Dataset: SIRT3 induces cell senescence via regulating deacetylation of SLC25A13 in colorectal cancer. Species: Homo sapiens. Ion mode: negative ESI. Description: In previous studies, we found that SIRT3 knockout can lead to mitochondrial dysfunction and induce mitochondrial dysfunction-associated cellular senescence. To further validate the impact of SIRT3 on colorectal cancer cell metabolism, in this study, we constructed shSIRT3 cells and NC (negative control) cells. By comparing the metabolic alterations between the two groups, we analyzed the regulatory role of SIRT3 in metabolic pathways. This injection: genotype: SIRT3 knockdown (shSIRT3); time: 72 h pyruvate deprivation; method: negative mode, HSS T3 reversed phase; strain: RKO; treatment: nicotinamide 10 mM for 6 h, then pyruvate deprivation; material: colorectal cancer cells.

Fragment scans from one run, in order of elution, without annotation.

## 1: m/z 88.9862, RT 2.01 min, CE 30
60.9913=999  88.9862=617  71.0121=242  87.0069=175  59.0121=91

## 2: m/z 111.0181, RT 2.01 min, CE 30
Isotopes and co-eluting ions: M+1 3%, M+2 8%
111.0182=999  78.9572=11  67.0282=6  67.0170=6

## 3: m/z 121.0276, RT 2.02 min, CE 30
121.0277=999  94.0280=197  61.9865=14  108.0199=12  66.0332=10  93.0327=9

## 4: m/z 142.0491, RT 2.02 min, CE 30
142.0491=999  99.0430=249  123.9001=65

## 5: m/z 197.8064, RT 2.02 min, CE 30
197.8064=999  162.8373=916  160.8404=358  103.9184=358  141.9108=228  153.8981=99  61.9865=83  122.8921=82  123.9002=73  169.9057=64  154.9036=61  78.9571=53  124.9989=49  141.0649=35  155.1060=33  87.9234=19

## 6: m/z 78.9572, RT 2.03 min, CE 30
78.9572=999  63.9608=16

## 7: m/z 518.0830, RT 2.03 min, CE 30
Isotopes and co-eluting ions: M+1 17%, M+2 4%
96.9678=999  306.0755=479  78.9572=441  518.0831=367  143.0443=240  128.0335=185  272.0880=130  420.1062=105  160.0057=104  254.0775=103  324.1190=98  74.0229=87  138.9784=68  358.9862=62  376.1162=61  456.0825=54  179.0446=52  474.0938=52  358.1073=52  210.0874=51  307.0797=49  348.0858=48  170.0316=45  282.1088=45  306.1090=28  177.0323=28  378.0950=24  100.0021=23

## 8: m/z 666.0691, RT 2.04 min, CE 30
358.9868=999  359.9938=520  230.9518=327  314.9970=233  237.0192=73  232.9436=69  214.9328=54  262.9420=52  228.9486=44  271.0069=39  215.9408=33  170.9426=30  281.0096=30  187.9697=29  256.9668=25  229.9563=22  315.9989=21

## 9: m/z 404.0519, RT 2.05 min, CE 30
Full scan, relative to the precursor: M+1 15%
96.9583=999  306.0751=109  128.0336=66  143.0445=47  358.9868=40  272.0885=28  314.9981=23  78.9572=23

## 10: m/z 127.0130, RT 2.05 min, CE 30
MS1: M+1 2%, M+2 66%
127.0131=999  82.0279=680  67.9573=587  67.9533=524  84.0438=430  85.1184=98

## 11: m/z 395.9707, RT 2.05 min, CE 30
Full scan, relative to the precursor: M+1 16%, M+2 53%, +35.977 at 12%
230.9519=999  359.9944=609  262.9418=193  328.0570=119  350.0395=117  231.9535=64  360.9959=57  304.0521=37  326.0080=37  215.9408=35  358.9893=28  228.9568=22  181.9877=21

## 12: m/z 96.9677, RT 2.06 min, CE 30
78.9572=999  96.9678=179

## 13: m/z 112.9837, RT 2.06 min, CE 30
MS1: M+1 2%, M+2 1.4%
68.9940=999  69.0327=74  112.9837=59  85.0275=44

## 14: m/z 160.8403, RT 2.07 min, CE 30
160.8404=999  85.0277=72  73.0277=69  59.0121=67  131.0332=59  71.0121=37  103.9182=21  89.0225=19  143.8631=19  83.0119=15  87.0068=15  134.0453=11  81.0326=6  101.0224=6  118.0281=6  113.0224=6  72.9913=6

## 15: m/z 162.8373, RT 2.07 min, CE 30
162.8374=999  119.0482=33  136.0384=28  120.0436=28  93.0329=23  61.9864=20  68.8812=8  79.9555=6  100.0385=5

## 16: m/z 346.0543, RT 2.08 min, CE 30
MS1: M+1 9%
78.9572=999  346.0545=529  96.9677=320  134.0453=94  210.9997=66  150.9785=50

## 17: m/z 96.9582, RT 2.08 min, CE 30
78.9572=999  96.9582=545

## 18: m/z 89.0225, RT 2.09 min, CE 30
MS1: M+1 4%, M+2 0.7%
89.0226=999  60.9913=159  71.0120=41  87.0069=26  59.0118=7

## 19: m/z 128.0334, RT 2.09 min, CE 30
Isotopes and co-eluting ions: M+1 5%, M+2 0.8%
128.0334=999  85.0277=23  82.0280=21  84.0434=6  86.0227=6  101.0224=6

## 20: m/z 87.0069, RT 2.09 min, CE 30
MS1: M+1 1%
87.0069=999  69.3343=76  59.0120=43  67.5380=20  80.5956=18

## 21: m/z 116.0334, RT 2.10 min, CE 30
73.0277=999  99.9240=148  116.0335=120  99.0070=100  74.0229=49  88.0386=43  59.0121=40  98.0229=37  72.0436=33

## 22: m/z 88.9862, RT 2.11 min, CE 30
60.9913=999  88.9862=593  71.0121=228  87.0069=186  59.0120=66

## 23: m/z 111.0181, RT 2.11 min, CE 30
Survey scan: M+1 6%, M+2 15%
111.0181=999  78.9571=18  83.0121=11  83.0482=10  67.0284=7  105.1085=5

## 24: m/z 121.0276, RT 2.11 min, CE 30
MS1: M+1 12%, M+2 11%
121.0277=999  94.0280=203  108.0197=12  61.9865=11  66.0331=5

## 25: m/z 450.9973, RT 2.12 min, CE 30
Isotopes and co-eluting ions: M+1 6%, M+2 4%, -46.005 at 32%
358.9865=999  314.9974=376  237.0194=151  232.9445=137  214.9326=100  228.9497=87  359.9890=76  281.0086=70  170.9432=66  187.9693=65  103.9184=64  271.0075=63  215.9406=40  415.9133=39  230.9525=38  307.8372=33  315.9999=28  256.9699=28  383.9782=24  185.9543=24  358.9414=23  212.9411=21

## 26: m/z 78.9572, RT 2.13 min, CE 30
78.9572=999  67.6460=22  67.6502=15  63.9607=12

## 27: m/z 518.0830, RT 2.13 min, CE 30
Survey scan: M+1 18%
96.9677=999  78.9572=415  306.0755=390  518.0839=376  143.0444=266  128.0334=172  160.0055=137  272.0885=116  254.0769=93  324.1199=91  420.1071=89  74.0230=81  456.0850=76  348.0870=68  138.9782=67  474.0945=65  358.1060=64  376.1181=60  210.0867=59  378.0961=58  179.0443=56  99.0546=42  288.0652=41  402.0948=37  170.0312=34  177.0325=34  306.1073=33  153.0645=33

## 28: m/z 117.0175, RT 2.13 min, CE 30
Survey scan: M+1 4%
73.0277=999  117.0175=260  99.9239=119  99.0069=93  74.0229=78  72.0072=53  59.0122=45  74.0309=36  71.0484=31

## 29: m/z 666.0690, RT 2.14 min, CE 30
358.9868=999  359.9939=642  230.9519=413  314.9969=268  232.9436=82  237.0191=73  271.0068=56  262.9415=55  214.9325=51  228.9491=43  187.9699=39  215.9418=36  281.0091=30  170.9427=27  315.9996=24  185.9536=23  229.9547=23  103.9182=22  256.9678=22  188.9535=21

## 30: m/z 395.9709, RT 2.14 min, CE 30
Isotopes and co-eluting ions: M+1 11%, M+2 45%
230.9519=999  359.9944=574  262.9417=198  328.0572=112  350.0399=101  231.9543=62  360.9965=61  358.9883=36  215.9406=32  304.0516=32  128.0332=30  326.0071=28  181.9877=25
